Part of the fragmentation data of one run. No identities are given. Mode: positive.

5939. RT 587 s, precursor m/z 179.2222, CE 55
176.0628 29
177.0700 100

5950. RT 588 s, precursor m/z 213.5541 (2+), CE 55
56.9657 26
57.0707 3
65.5880 3
69.0707 3
70.0658 21
71.1343 3
71.1524 3
71.2810 3
77.3180 3
80.0111 2
95.0862 4
100.7818 3
112.0761 4
118.2558 2
129.1024 5
156.8986 2
171.1813 2
177.0225 3
178.0780 100
179.0861 99
180.0889 12
185.0710 6
194.4311 3
195.3468 2
204.0336 26
206.7734 4
219.6986 2
222.0440 73
223.0471 5
227.0495 3
240.0542 9
245.0591 11
304.8640 2
304.8806 4
352.3655 3
391.1059 2

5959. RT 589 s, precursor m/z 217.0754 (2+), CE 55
56.9656 35
158.0491 8
160.0647 9
170.0490 6
176.0596 2
178.0779 57
179.0859 100
180.0892 15
188.0595 11
206.0699 2
304.8739 4

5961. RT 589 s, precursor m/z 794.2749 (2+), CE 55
120.0811 30
121.0844 2
165.0701 18
166.0779 5
176.0385 5
177.0225 17
178.0779 55
179.0858 100
180.0891 12
195.0331 6
202.0177 3
220.0283 10
222.0439 6
223.0203 3
223.0290 2
223.0440 2
239.0155 10
241.0536 16
242.0569 2
248.0232 6
253.0538 8
255.0105 2
255.0329 6
259.0643 5
264.0109 3
266.0338 9
268.9900 7
269.0259 12
271.0642 7
273.0436 17
287.0005 3
291.0543 2
294.0214 2
426.1010 3

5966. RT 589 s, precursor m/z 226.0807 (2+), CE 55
53.8602 12
55.2021 14
57.2181 11
59.3332 13
65.3462 12
65.9867 13
66.0257 11
66.3512 12
68.7072 15
68.8046 11
69.0706 13
69.9873 11
71.5270 11
74.4958 13
76.4636 10
77.1957 10
80.8299 11
100.7363 12
138.3924 13
158.9732 13
165.0704 34
178.0780 59
179.0862 100
180.0889 32
181.0659 14
222.0439 22
239.0158 12
241.0163 27
297.6521 12
304.8727 93

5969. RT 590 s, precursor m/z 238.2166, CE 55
56.9656 39
98.0605 3
140.0384 2
142.0542 2
158.0490 7
160.0646 7
165.0700 5
170.0490 5
178.0778 61
179.0858 100
180.0891 17
188.0596 10
206.0702 3
238.2167 12

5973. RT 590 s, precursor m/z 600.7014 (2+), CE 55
103.0547 2
120.0811 29
167.0381 2
176.0385 5
177.0224 15
178.0542 3
178.0779 55
179.0858 100
180.0890 12
195.0330 7
202.0176 2
220.0282 12
222.0439 7
223.0279 3
240.0544 3
241.0535 15
243.0443 2
248.0230 5
253.0537 7
255.0331 5
259.0643 5
266.0336 8
271.0642 7
273.0435 17
291.0539 3
296.0600 2
426.1016 2

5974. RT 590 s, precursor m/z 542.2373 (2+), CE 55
86.0970 12
165.0702 2
178.0779 39
179.0857 100
180.0891 15
191.0767 3
255.0865 6
280.0820 7

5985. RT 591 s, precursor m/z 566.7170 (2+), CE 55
86.0971 5
120.0811 9
171.0329 3
177.0226 5
178.0779 45
179.0858 100
180.0890 12
189.0436 12
202.6984 3
207.0540 5
220.0281 3
222.0439 3
223.0437 2
241.0537 16
253.0538 13
255.0332 6
259.0645 5
266.0340 4
271.0643 12
273.0435 14
291.0543 3
349.1106 2
410.1283 3

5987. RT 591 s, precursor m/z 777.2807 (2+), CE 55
120.0811 26
121.0844 2
176.0383 4
177.0225 12
178.0779 50
179.0858 100
180.0891 11
189.0436 5
195.0331 4
202.0175 2
220.0283 8
222.0439 5
223.0286 3
223.0439 2
241.0536 16
248.0233 5
253.0540 8
255.0330 5
259.0645 4
266.0338 7
271.0643 8
273.0436 17
291.0538 3
426.1014 4

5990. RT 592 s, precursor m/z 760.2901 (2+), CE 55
120.0811 15
165.0701 6
171.0329 2
176.0386 2
177.0224 6
178.0779 49
179.0858 100
180.0891 9
189.0435 9
195.0331 3
202.1051 2
207.0538 3
220.0283 6
222.0439 4
223.0438 3
239.0154 3
241.0537 17
248.0230 4
253.0537 12
255.0331 6
259.0645 4
266.0341 5
268.9906 2
269.0260 5
271.0643 11
273.0435 16
291.0537 3
296.0597 2
337.1106 2
410.1277 4
426.1015 3

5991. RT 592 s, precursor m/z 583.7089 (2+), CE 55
86.0971 3
120.0811 17
176.0384 2
177.0225 11
178.0779 51
179.0858 100
180.0891 11
189.0436 8
195.0331 5
207.0542 3
220.0284 8
222.0440 5
223.0428 2
241.0536 17
248.0234 4
253.0537 8
255.0330 6
259.0645 5
266.0338 6
271.0645 10
273.0435 18
291.0541 4
296.0592 2

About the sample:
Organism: Bacteroides fragilis
Instrument: Thermo Q-Exactive HF
Study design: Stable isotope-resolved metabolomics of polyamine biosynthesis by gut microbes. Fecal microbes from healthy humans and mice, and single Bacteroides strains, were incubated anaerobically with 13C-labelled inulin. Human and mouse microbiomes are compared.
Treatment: 13C-labelled inulin tracer
Method: Fmoc-derivatization-LC-HRMS
Strain: ATCC 25285
Time: 24 h
Material: microbial cells
Dataset: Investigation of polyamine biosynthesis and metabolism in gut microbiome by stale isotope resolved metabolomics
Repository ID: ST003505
